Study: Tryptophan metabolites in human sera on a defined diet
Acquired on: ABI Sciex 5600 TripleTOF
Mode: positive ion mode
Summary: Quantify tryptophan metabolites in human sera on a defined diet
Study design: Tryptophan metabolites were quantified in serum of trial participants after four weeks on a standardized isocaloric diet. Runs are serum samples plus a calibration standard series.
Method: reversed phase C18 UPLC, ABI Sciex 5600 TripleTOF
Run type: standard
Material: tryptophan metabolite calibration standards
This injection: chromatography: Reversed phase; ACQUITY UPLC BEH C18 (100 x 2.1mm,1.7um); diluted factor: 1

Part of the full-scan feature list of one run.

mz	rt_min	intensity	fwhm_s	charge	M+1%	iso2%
125.979	2.61	1.6e2	46	-	-	-
105.965	2.61	1.4e2	21	-	-	-
116.982	2.61	1.3e2	21	-	-	-
351.352	2.61	1.3e2	11	-	-	-
383.342	2.61	1.2e2	39	-	-	-
202.130	2.61	1.2e2	30	-	-	-
200.096	2.61	1.2e2	11	-	-	-
217.184	2.61	1.2e2	34	-	-	-
102.021	2.61	1.1e2	16	-	-	-
137.006	2.61	1.1e2	14	-	-	-
131.942	2.61	1.1e2	74	-	-	-
179.949	2.61	1.0e2	23	-	-	-
229.246	2.61	1.0e2	14	-	-	-
215.918	2.61	9.8e1	16	-	-	-
268.138	2.61	8.9e1	12	-	-	-
166.973	2.61	8.7e1	18	-	-	-
169.927	2.61	7.9e1	14	-	-	-
180.085	2.61	7.7e1	32	-	-	-
155.194	2.61	7.6e1	11	-	-	-
105.079	2.61	7.2e1	23	-	-	-
113.143	2.61	7.1e1	23	-	-	-
133.041	2.61	5.6e1	32	-	-	-
245.917	2.65	1.0e2	18	-	-	-
57.938	2.65	6.5e1	28	-	-	-
189.885	2.65	4.8e1	28	-	-	-
148.991	2.80	4.4e1	14	-	-	-
141.998	2.84	2.2e2	28	-	-	-
341.137	2.84	2.0e2	16	-	-	-
147.128	2.84	2.0e2	23	-	-	-
100.084	2.84	1.7e2	34	-	-	-
369.363	2.84	1.7e2	18	-	-	-
355.116	2.84	1.6e2	64	-	-	-
240.208	2.84	1.4e2	37	-	-	-
176.999	2.84	1.4e2	25	-	-	-
260.915	2.84	1.3e2	18	-	-	-
206.010	2.84	1.2e2	25	-	-	-
143.005	2.84	1.1e2	108	-	-	-
124.051	2.84	1.0e2	16	-	-	-
132.015	2.84	9.9e1	21	-	-	-
111.127	2.84	9.8e1	90	-	-	-
